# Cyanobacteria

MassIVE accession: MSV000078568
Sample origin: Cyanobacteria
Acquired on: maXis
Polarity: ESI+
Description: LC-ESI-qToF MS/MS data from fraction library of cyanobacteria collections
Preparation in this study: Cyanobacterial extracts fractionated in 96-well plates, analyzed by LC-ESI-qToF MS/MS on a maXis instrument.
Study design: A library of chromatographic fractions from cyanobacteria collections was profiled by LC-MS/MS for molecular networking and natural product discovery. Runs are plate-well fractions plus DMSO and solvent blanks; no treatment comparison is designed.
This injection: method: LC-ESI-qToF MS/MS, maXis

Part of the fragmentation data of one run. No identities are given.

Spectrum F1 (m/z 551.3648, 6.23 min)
142.058 100 / 186.082 56 / 199.091 56 / 205.098 43 / 249.078 49 / 255.066 60 / 259.118 51 / 261.105 51 / 264.862 40 / 269.093 51 / 271.147 46 / 285.135 63 / 304.149 61 / 309.193 59 / 321.213 56 / 323.194 47 / 325.221 44 / 333.165 40 / 348.879 48 / 360.204 44 / 363.179 55 / 365.135 60 / 381.096 47 / 413.707 64 / 423.192 48 / 429.732 47 / 448.747 45 / 454.215 57 / 465.246 41 / 467.218 55 / 479.256 33 / 497.289 45 / 547.415 41 / 549.272 53 / 549.315 51 / 549.364 36

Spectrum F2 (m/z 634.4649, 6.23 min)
121.061 54 / 141.016 56 / 159.080 51 / 165.095 79 / 193.022 60 / 197.036 63 / 223.165 56 / 229.197 54 / 239.124 76 / 273.216 69 / 280.878 56 / 285.022 53 / 291.126 59 / 301.089 54 / 303.178 69 / 311.247 57 / 323.156 60 / 325.838 59 / 348.857 59 / 350.893 69 / 353.253 57 / 362.925 96 / 375.171 63 / 384.968 56 / 393.943 64 / 417.130 61 / 421.699 64 / 429.162 53 / 480.846 54 / 482.230 61 / 497.840 63 / 556.313 59 / 569.273 66 / 597.367 57 / 606.777 57 / 617.423 100

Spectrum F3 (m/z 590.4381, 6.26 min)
95.078 51 / 121.063 43 / 130.092 60 / 151.071 64 / 159.118 49 / 165.014 44 / 165.088 62 / 167.037 46 / 173.090 43 / 175.104 48 / 194.091 43 / 200.955 56 / 219.061 46 / 229.121 49 / 243.121 43 / 254.218 58 / 291.239 62 / 313.220 45 / 328.048 44 / 331.293 52 / 364.280 52 / 365.287 45 / 373.219 43 / 374.131 42 / 389.174 95 / 399.914 43 / 403.209 100 / 404.184 46 / 414.156 49 / 479.320 43 / 496.216 42 / 529.383 49 / 573.307 46 / 573.395 74 / 581.759 47 / 583.301 42

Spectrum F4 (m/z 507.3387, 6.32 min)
127.039 26 / 133.067 23 / 139.000 18 / 140.079 24 / 142.058 19 / 155.067 18 / 159.072 20 / 163.076 25 / 171.063 28 / 186.082 18 / 195.104 18 / 204.087 19 / 212.068 20 / 216.131 21 / 232.089 18 / 239.063 23 / 243.122 22 / 245.990 21 / 259.118 31 / 274.200 21 / 287.142 23 / 307.149 19 / 312.090 19 / 380.172 21 / 380.246 21 / 394.836 20 / 421.222 100 / 422.215 37 / 422.259 21 / 441.274 24 / 448.110 20 / 451.200 20 / 457.189 22 / 459.306 20 / 465.168 23 / 502.241 21

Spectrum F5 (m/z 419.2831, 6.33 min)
95.084 35 / 105.070 40 / 135.121 36 / 137.057 38 / 142.062 45 / 159.082 41 / 177.169 42 / 199.033 40 / 203.102 35 / 217.100 46 / 222.073 55 / 227.083 35 / 231.178 40 / 239.134 49 / 241.111 37 / 243.046 42 / 248.168 43 / 249.182 96 / 262.938 50 / 271.242 55 / 286.004 39 / 288.156 38 / 299.888 35 / 305.171 36 / 307.131 43 / 308.276 38 / 317.177 100 / 318.176 35 / 319.229 39 / 319.242 73 / 333.165 46 / 335.228 60 / 338.750 38 / 400.225 36 / 400.328 39 / 401.288 44

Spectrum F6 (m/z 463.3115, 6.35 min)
124.055 90 / 139.075 68 / 146.069 77 / 155.065 65 / 156.070 65 / 157.091 67 / 171.056 74 / 172.067 70 / 182.118 82 / 183.196 90 / 189.121 63 / 199.098 95 / 215.096 63 / 221.086 70 / 222.061 72 / 243.944 65 / 271.137 82 / 272.128 72 / 272.164 65 / 281.085 100 / 290.211 79 / 333.209 63 / 334.103 79 / 337.168 67 / 341.201 84 / 352.189 93 / 370.184 75 / 377.190 90 / 381.186 77 / 386.673 86 / 395.228 100 / 415.190 70 / 424.180 91 / 427.289 70 / 436.737 72 / 455.234 67

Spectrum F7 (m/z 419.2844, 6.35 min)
109.100 27 / 133.099 36 / 137.008 25 / 144.081 23 / 147.117 36 / 155.074 28 / 157.044 27 / 157.099 23 / 175.114 32 / 176.148 28 / 189.017 29 / 191.215 24 / 213.162 27 / 227.180 39 / 231.172 37 / 239.127 29 / 245.186 23 / 249.185 100 / 250.171 28 / 265.037 23 / 272.154 25 / 273.180 23 / 287.201 27 / 293.147 30 / 304.160 26 / 314.091 25 / 317.160 23 / 319.224 34 / 331.286 23 / 353.190 24 / 398.312 28 / 399.317 35 / 401.354 29 / 402.294 26 / 416.323 34 / 417.335 62

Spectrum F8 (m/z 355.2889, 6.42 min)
116.064 12 / 139.073 11 / 165.091 13 / 178.943 13 / 178.999 9 / 183.069 10 / 185.084 12 / 215.032 11 / 227.130 10 / 228.129 20 / 229.158 10 / 231.132 10 / 240.099 6 / 245.937 12 / 261.038 9 / 288.913 9 / 289.218 15 / 294.181 15 / 299.000 10 / 316.355 12 / 320.860 14 / 324.155 11 / 335.184 10 / 337.264 12 / 338.233 11 / 339.216 12 / 352.887 15 / 353.262 100

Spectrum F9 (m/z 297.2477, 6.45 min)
83.951 8 / 95.080 7 / 97.990 6 / 109.101 8 / 111.111 7 / 137.137 6 / 139.113 7 / 141.123 12 / 153.083 7 / 155.101 7 / 162.973 7 / 167.101 7 / 169.158 30 / 183.111 7 / 183.137 100 / 184.141 13 / 195.174 7 / 209.148 7 / 210.191 6 / 211.041 7 / 219.146 6 / 222.150 9 / 233.225 7 / 237.110 7 / 240.990 8 / 245.238 9 / 251.124 7 / 251.236 46 / 252.238 15 / 257.246 9 / 257.979 8 / 258.281 7 / 259.086 6 / 261.219 8 / 279.234 29 / 280.237 22

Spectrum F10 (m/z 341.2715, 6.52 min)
121.002 32 / 133.090 32 / 151.149 37 / 167.140 31 / 173.032 40 / 191.072 29 / 193.147 35 / 196.098 29 / 200.081 40 / 207.024 30 / 207.098 36 / 214.924 31 / 219.031 31 / 226.080 31 / 230.102 31 / 235.125 38 / 239.895 35 / 240.236 31 / 243.149 40 / 251.234 44 / 254.138 36 / 255.161 34 / 256.077 30 / 257.082 55 / 257.104 38 / 274.144 43 / 275.239 36 / 283.861 32 / 291.225 47 / 292.221 45 / 307.180 31 / 309.914 31 / 312.882 42 / 329.101 33 / 339.194 33 / 339.243 100

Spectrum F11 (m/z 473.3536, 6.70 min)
119.083 68 / 136.915 58 / 145.098 66 / 153.022 69 / 188.159 74 / 199.024 60 / 201.090 65 / 209.007 65 / 218.081 63 / 221.154 58 / 223.112 85 / 234.083 74 / 249.141 57 / 253.127 80 / 264.131 78 / 265.079 69 / 276.223 62 / 290.166 78 / 292.194 63 / 321.138 65 / 335.155 72 / 338.208 72 / 363.153 63 / 373.208 69 / 383.189 100 / 413.302 62 / 435.191 83 / 437.011 69 / 454.143 71 / 454.283 75 / 457.100 65

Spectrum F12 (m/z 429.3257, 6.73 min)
145.098 9 / 149.040 8 / 164.922 8 / 165.091 7 / 173.026 6 / 179.104 7 / 191.069 9 / 197.130 7 / 200.143 7 / 249.027 6 / 249.112 9 / 274.919 7 / 283.160 7 / 311.190 9 / 312.153 7 / 323.249 10 / 327.161 6 / 364.183 10 / 369.246 7 / 391.123 6 / 409.285 7 / 410.280 9 / 413.306 7 / 427.157 7 / 429.320 100

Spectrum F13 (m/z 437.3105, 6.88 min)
95.053 49 / 135.114 74 / 153.019 61 / 171.116 60 / 207.107 54 / 209.053 85 / 236.140 53 / 237.052 63 / 243.087 49 / 262.152 49 / 275.032 53 / 277.151 67 / 287.255 49 / 287.775 64 / 295.165 82 / 315.185 49 / 316.186 50 / 330.218 49 / 332.918 92 / 338.336 69 / 341.128 50 / 347.272 58 / 359.189 53 / 371.296 49 / 373.173 50 / 385.253 71 / 391.202 60 / 392.972 72 / 394.208 54 / 408.252 58 / 413.999 56 / 417.342 56 / 421.222 65 / 422.284 57 / 434.297 68 / 435.287 100

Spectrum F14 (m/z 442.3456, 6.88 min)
98.971 16 / 121.101 18 / 157.106 18 / 171.017 16 / 173.019 18 / 173.077 15 / 187.112 14 / 207.107 20 / 221.223 22 / 238.141 13 / 241.123 15 / 242.175 19 / 243.046 15 / 254.996 22 / 305.025 15 / 305.154 21 / 313.266 15 / 317.181 15 / 338.197 16 / 343.123 15 / 345.242 19 / 376.225 19 / 383.081 15 / 384.153 20 / 390.109 14 / 397.094 13 / 405.306 13 / 439.312 26 / 440.317 11 / 440.731 13 / 442.339 100

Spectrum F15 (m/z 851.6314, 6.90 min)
95.043 2 / 109.104 3 / 159.073 2 / 207.090 2 / 233.082 3 / 237.990 3 / 269.064 2 / 280.121 3 / 285.080 2 / 285.133 2 / 306.075 3 / 309.133 3 / 342.228 2 / 356.144 2 / 367.257 2 / 373.154 2 / 413.322 2 / 418.880 2 / 434.313 2 / 436.246 2 / 437.301 100 / 437.419 4 / 438.304 37 / 440.313 3 / 441.336 5 / 465.224 3 / 466.694 2 / 486.918 2 / 495.289 3 / 497.276 2 / 517.033 3 / 587.953 2 / 810.483 2 / 849.438 5 / 849.789 2

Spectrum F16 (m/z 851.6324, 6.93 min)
78.880 7 / 129.071 7 / 137.106 7 / 163.081 7 / 202.170 7 / 207.130 5 / 213.084 6 / 216.930 8 / 219.093 6 / 231.177 5 / 243.167 5 / 269.194 7 / 288.913 5 / 311.261 6 / 313.089 6 / 361.119 5 / 391.170 5 / 436.978 5 / 437.152 5 / 437.215 9 / 437.301 100 / 438.304 46 / 439.303 13 / 441.329 6 / 455.306 8 / 478.333 5 / 525.105 7 / 541.309 5 / 562.923 5 / 593.748 5 / 594.733 5 / 633.340 5 / 687.383 7 / 717.442 5 / 758.979 5 / 847.463 6

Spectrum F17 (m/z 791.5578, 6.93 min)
121.063 4 / 133.106 5 / 158.120 4 / 215.087 4 / 247.153 5 / 258.996 5 / 259.131 6 / 301.800 4 / 313.273 4 / 329.108 4 / 353.257 5 / 365.120 4 / 371.099 4 / 375.248 7 / 376.328 4 / 377.229 100 / 378.233 16 / 378.300 4 / 379.233 6 / 383.719 5 / 384.246 4 / 390.686 5 / 396.134 4 / 400.177 5 / 418.293 4 / 431.305 5 / 437.306 13 / 438.223 5 / 453.138 4 / 464.190 4 / 563.773 4 / 573.316 4 / 622.259 5 / 624.346 4 / 683.720 5 / 739.709 5

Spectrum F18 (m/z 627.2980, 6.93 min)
113.961 12 / 127.073 12 / 155.099 10 / 163.117 10 / 201.034 11 / 201.164 12 / 203.142 11 / 220.276 12 / 230.029 11 / 246.968 12 / 250.197 14 / 257.142 12 / 271.091 12 / 277.178 13 / 277.204 12 / 291.123 11 / 293.150 13 / 313.265 13 / 314.083 13 / 332.166 11 / 372.220 11 / 377.263 12 / 424.895 11 / 438.166 11 / 458.223 11 / 489.210 12 / 495.311 12 / 547.360 100 / 548.367 32 / 549.419 11 / 567.783 11 / 581.336 13 / 587.818 12 / 592.227 11 / 593.758 11 / 608.264 12

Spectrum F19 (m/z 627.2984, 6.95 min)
113.058 10 / 133.065 10 / 137.099 13 / 145.048 10 / 149.091 10 / 161.097 12 / 165.126 22 / 181.042 11 / 186.141 10 / 217.080 11 / 220.929 17 / 222.085 15 / 247.056 10 / 259.070 12 / 268.004 11 / 314.273 10 / 319.240 12 / 322.123 11 / 355.081 14 / 395.164 13 / 399.214 11 / 403.301 12 / 512.313 10 / 520.804 13 / 546.787 11 / 547.358 100 / 548.363 49 / 549.357 32 / 551.280 11 / 599.821 11 / 603.312 14 / 607.283 11 / 619.269 15 / 620.334 10 / 625.277 10 / 627.290 68

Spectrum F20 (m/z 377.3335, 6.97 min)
45.009 2 / 57.054 2 / 104.996 2 / 127.147 2 / 130.036 2 / 133.085 17 / 134.092 3 / 135.048 2 / 135.081 3 / 137.057 2 / 137.131 2 / 146.068 2 / 151.096 11 / 177.111 7 / 178.116 2 / 183.211 2 / 194.934 2 / 195.124 100 / 196.126 11 / 197.127 3 / 236.093 2 / 251.095 2 / 267.027 2 / 304.149 2 / 318.156 2 / 322.137 2 / 355.689 3 / 361.295 2 / 375.254 6

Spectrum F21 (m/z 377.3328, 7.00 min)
71.020 3 / 101.003 3 / 107.071 3 / 108.071 3 / 111.044 3 / 113.130 3 / 121.096 4 / 133.086 31 / 134.088 4 / 151.095 11 / 177.109 8 / 181.053 3 / 182.053 5 / 193.094 3 / 195.121 100 / 195.159 4 / 196.125 16 / 197.122 3 / 225.049 3 / 231.096 3 / 236.207 3 / 256.925 3 / 261.102 3 / 265.099 3 / 269.073 4 / 285.248 3 / 300.282 3 / 302.216 4 / 302.299 3 / 314.140 3 / 338.219 3 / 338.918 3 / 348.192 3 / 359.170 3 / 369.690 3 / 375.243 4

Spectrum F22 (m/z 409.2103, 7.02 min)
113.086 21 / 143.075 17 / 177.129 16 / 181.098 18 / 189.088 21 / 203.130 19 / 221.048 18 / 222.102 22 / 227.137 16 / 236.087 23 / 243.123 26 / 246.231 18 / 275.134 21 / 281.195 18 / 304.149 18 / 309.220 29 / 319.194 16 / 333.306 37 / 340.180 20 / 344.196 16 / 349.199 100 / 350.204 32 / 357.136 17 / 361.209 19 / 367.878 21 / 372.174 20 / 389.287 16 / 391.292 28 / 395.243 18 / 407.182 17 / 407.359 21

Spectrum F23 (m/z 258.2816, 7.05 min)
95.082 8 / 129.983 8 / 136.985 8 / 141.075 9 / 145.093 7 / 157.003 6 / 159.007 7 / 159.135 9 / 170.925 7 / 203.974 9 / 214.927 8 / 215.084 9 / 217.091 10 / 220.146 9 / 227.092 10 / 228.125 9 / 228.179 6 / 231.138 8 / 237.110 7 / 238.141 12 / 240.132 7 / 256.106 7 / 256.263 100 / 258.280 96

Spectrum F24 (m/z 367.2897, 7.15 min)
95.084 57 / 138.054 78 / 153.897 50 / 167.068 56 / 177.132 54 / 182.082 65 / 185.149 56 / 225.132 55 / 227.942 55 / 236.213 60 / 243.102 49 / 245.154 66 / 255.749 68 / 257.241 56 / 267.157 63 / 277.194 62 / 286.306 100 / 291.194 57 / 291.225 54 / 293.204 77 / 302.243 55 / 320.215 54 / 321.134 57 / 325.206 63 / 327.167 51 / 327.224 59 / 328.210 49 / 328.239 50 / 333.146 65 / 345.667 49 / 347.273 49 / 349.275 63 / 351.214 56 / 365.232 57 / 365.262 94 / 365.683 59

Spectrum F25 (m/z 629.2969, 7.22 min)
125.095 11 / 135.047 9 / 137.094 17 / 159.000 10 / 161.039 9 / 165.090 9 / 181.053 14 / 199.097 8 / 215.017 10 / 234.159 11 / 251.130 11 / 259.122 9 / 265.053 13 / 270.067 10 / 283.070 10 / 288.925 10 / 303.241 9 / 315.192 9 / 334.951 9 / 362.929 9 / 391.706 9 / 396.178 10 / 400.157 9 / 425.899 9 / 477.261 9 / 498.270 10 / 506.707 10 / 526.278 10 / 538.781 12 / 547.359 26 / 548.364 15 / 600.748 9 / 603.224 9 / 619.789 9 / 627.285 100 / 627.357 12

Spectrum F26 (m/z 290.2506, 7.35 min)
96.082 41 / 111.040 46 / 129.968 44 / 135.095 38 / 137.073 32 / 142.120 32 / 143.050 44 / 150.951 38 / 160.134 35 / 183.142 41 / 195.113 44 / 199.058 42 / 203.131 34 / 205.087 38 / 209.134 35 / 220.929 44 / 225.132 36 / 228.141 35 / 229.149 51 / 237.156 40 / 237.184 34 / 240.154 37 / 246.119 77 / 255.149 40 / 255.190 42 / 259.173 41 / 261.160 34 / 267.141 37 / 267.203 32 / 271.203 33 / 273.222 100 / 275.190 35 / 287.316 32 / 288.283 38 / 288.325 39

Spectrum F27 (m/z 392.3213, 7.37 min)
130.870 10 / 138.051 10 / 150.089 26 / 164.102 22 / 170.125 11 / 177.113 10 / 178.118 21 / 192.133 23 / 193.153 11 / 195.123 87 / 195.154 20 / 196.121 18 / 220.168 28 / 221.175 100 / 236.164 26 / 237.095 11 / 250.176 46 / 250.217 12 / 262.219 10 / 278.249 15 / 279.196 14 / 281.061 10 / 290.211 12 / 292.262 10 / 293.178 11 / 315.895 13 / 339.303 11 / 345.220 10 / 347.314 13 / 353.007 11 / 361.270 10 / 372.224 10 / 374.300 38 / 375.299 23 / 377.324 25 / 378.332 20

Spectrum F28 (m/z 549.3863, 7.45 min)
109.063 56 / 111.038 66 / 125.057 81 / 127.037 72 / 149.052 83 / 155.062 89 / 156.078 67 / 164.054 64 / 206.106 61 / 210.094 78 / 212.028 73 / 229.046 66 / 232.093 70 / 239.251 63 / 240.068 67 / 247.147 100 / 253.143 81 / 281.038 87 / 287.144 80 / 289.909 59 / 295.196 63 / 297.121 58 / 320.226 64 / 328.221 73 / 367.120 66 / 368.192 66 / 406.208 72 / 417.151 61 / 426.216 69 / 439.315 66 / 479.294 63 / 503.233 83 / 529.415 64 / 535.238 61 / 547.354 86 / 547.812 72

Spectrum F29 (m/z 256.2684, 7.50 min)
103.076 75 / 119.083 94 / 133.028 90 / 134.912 86 / 137.094 86 / 143.940 80 / 151.112 90 / 165.904 84 / 173.178 100 / 182.147 86 / 201.161 76 / 214.921 82 / 215.035 78 / 215.984 92 / 227.020 75

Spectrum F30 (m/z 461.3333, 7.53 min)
112.044 70 / 137.064 77 / 142.063 69 / 149.093 70 / 155.064 70 / 193.110 69 / 219.010 64 / 231.171 77 / 235.137 72 / 239.057 62 / 246.071 75 / 269.213 70 / 271.186 84 / 272.699 87 / 281.345 80 / 285.059 62 / 343.196 62 / 351.259 48 / 352.244 61 / 364.686 62 / 375.213 74 / 379.159 66 / 379.225 74 / 380.175 100 / 389.271 72 / 391.327 87 / 393.243 69 / 398.260 75 / 405.266 59 / 406.259 61 / 411.208 66 / 413.242 56 / 421.196 67 / 442.348 72 / 459.344 64

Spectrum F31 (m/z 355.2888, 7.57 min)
99.064 23 / 101.041 25 / 109.025 41 / 114.089 22 / 115.092 43 / 123.119 29 / 134.111 21 / 149.129 21 / 169.142 22 / 178.177 24 / 205.115 26 / 224.121 23 / 248.120 21 / 252.124 24 / 258.123 24 / 263.128 26 / 275.176 23 / 288.832 27 / 294.184 20 / 297.058 21 / 298.308 20 / 299.195 24 / 306.678 24 / 313.267 21 / 314.090 23 / 318.184 25 / 323.124 24 / 335.288 31 / 336.303 39 / 338.341 28 / 339.413 22 / 341.175 21 / 353.161 25 / 353.215 42 / 353.294 100 / 353.331 37

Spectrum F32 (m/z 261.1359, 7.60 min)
95.885 89 / 101.945 56 / 114.057 100 / 133.989 56 / 137.127 73 / 138.086 82 / 143.087 66 / 145.105 69 / 156.988 58 / 168.085 58 / 171.102 65 / 180.984 65 / 201.120 92 / 202.045 92 / 220.941 85 / 241.141 60 / 246.143 71 / 259.114 48 / 259.174 82 / 259.279 63

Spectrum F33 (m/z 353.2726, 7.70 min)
100.074 10 / 101.003 9 / 102.020 11 / 112.028 10 / 143.127 10 / 149.137 9 / 180.149 8 / 192.072 8 / 206.143 11 / 218.187 11 / 223.095 13 / 237.113 9 / 259.167 10 / 272.749 10 / 275.127 10 / 278.199 12 / 278.244 100 / 287.191 9 / 295.274 8 / 299.206 10 / 312.751 19 / 312.783 10 / 315.245 10 / 321.324 8 / 321.751 25 / 322.752 11 / 337.272 12 / 337.692 10 / 341.896 9 / 347.268 11 / 350.765 8 / 350.976 11 / 351.189 9 / 351.226 8 / 351.290 12 / 351.349 12

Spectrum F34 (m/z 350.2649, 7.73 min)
112.027 81 / 130.999 28 / 149.030 47 / 150.836 50 / 161.125 45 / 216.971 42 / 218.175 53 / 223.050 60 / 231.135 100 / 239.242 56 / 241.256 43 / 295.191 37 / 300.916 59 / 312.744 42 / 313.203 37 / 313.270 43 / 314.203 45 / 329.098 60 / 331.220 47 / 331.275 43 / 347.253 42 / 347.309 43 / 348.214 53 / 348.257 69 / 348.697 42

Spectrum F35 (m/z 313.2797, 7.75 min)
98.096 45 / 109.096 45 / 111.044 39 / 111.115 39 / 121.059 53 / 133.099 38 / 158.995 52 / 183.077 35 / 226.942 32 / 228.002 35 / 230.966 35 / 236.127 32 / 239.229 36 / 240.243 36 / 252.934 39 / 256.286 48 / 257.245 36 / 270.158 50 / 273.943 42 / 278.199 37 / 281.201 35 / 281.722 46 / 283.740 40 / 292.173 52 / 293.682 37 / 311.189 49 / 311.255 100

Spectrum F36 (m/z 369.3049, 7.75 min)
131.009 82 / 141.901 41 / 165.124 58 / 184.075 40 / 223.249 53 / 231.138 44 / 247.275 49 / 253.054 42 / 289.797 40 / 294.296 41 / 295.181 54 / 316.168 47 / 322.173 47 / 324.327 60 / 329.191 39 / 340.371 49 / 350.254 100 / 367.234 54

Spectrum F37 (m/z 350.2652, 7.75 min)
112.030 83 / 117.018 67 / 127.149 79 / 131.002 63 / 131.043 70 / 151.099 65 / 154.122 70 / 180.143 57 / 217.141 76 / 231.005 79 / 257.254 65 / 279.089 63 / 282.943 76 / 295.205 98 / 308.203 83 / 309.224 67 / 310.124 62 / 312.181 65 / 312.741 100 / 313.281 68 / 314.270 81 / 316.274 65 / 348.173 57 / 348.240 78

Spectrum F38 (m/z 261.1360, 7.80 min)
133.097 90 / 135.056 72 / 147.100 54 / 179.823 65 / 184.029 61 / 188.976 51 / 190.973 72 / 199.167 75 / 203.962 57 / 210.038 71 / 216.060 68 / 219.102 74 / 220.140 58 / 225.876 57 / 233.130 64 / 234.021 64 / 256.157 54 / 258.289 58 / 258.894 57 / 259.119 100 / 259.278 57

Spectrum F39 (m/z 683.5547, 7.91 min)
137.087 9 / 147.081 10 / 173.131 8 / 175.116 11 / 195.124 11 / 226.949 9 / 236.075 9 / 243.087 10 / 243.111 12 / 260.938 11 / 262.174 10 / 266.056 9 / 269.158 9 / 281.092 10 / 287.093 9 / 288.058 9 / 317.181 9 / 335.179 10 / 336.092 9 / 338.223 9 / 349.196 9 / 353.266 100 / 353.310 12 / 354.269 21 / 356.279 11 / 385.277 10 / 393.252 9 / 397.213 12 / 473.265 9 / 515.418 13 / 571.265 9 / 578.289 11 / 607.313 11 / 649.850 9 / 667.457 10 / 668.861 11

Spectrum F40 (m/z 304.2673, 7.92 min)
122.106 63 / 128.953 88 / 135.120 55 / 137.027 75 / 189.170 66 / 203.105 57 / 205.049 60 / 205.189 66 / 207.178 69 / 207.215 58 / 226.211 55 / 232.186 77 / 265.854 54 / 272.864 62 / 289.224 62 / 301.748 100
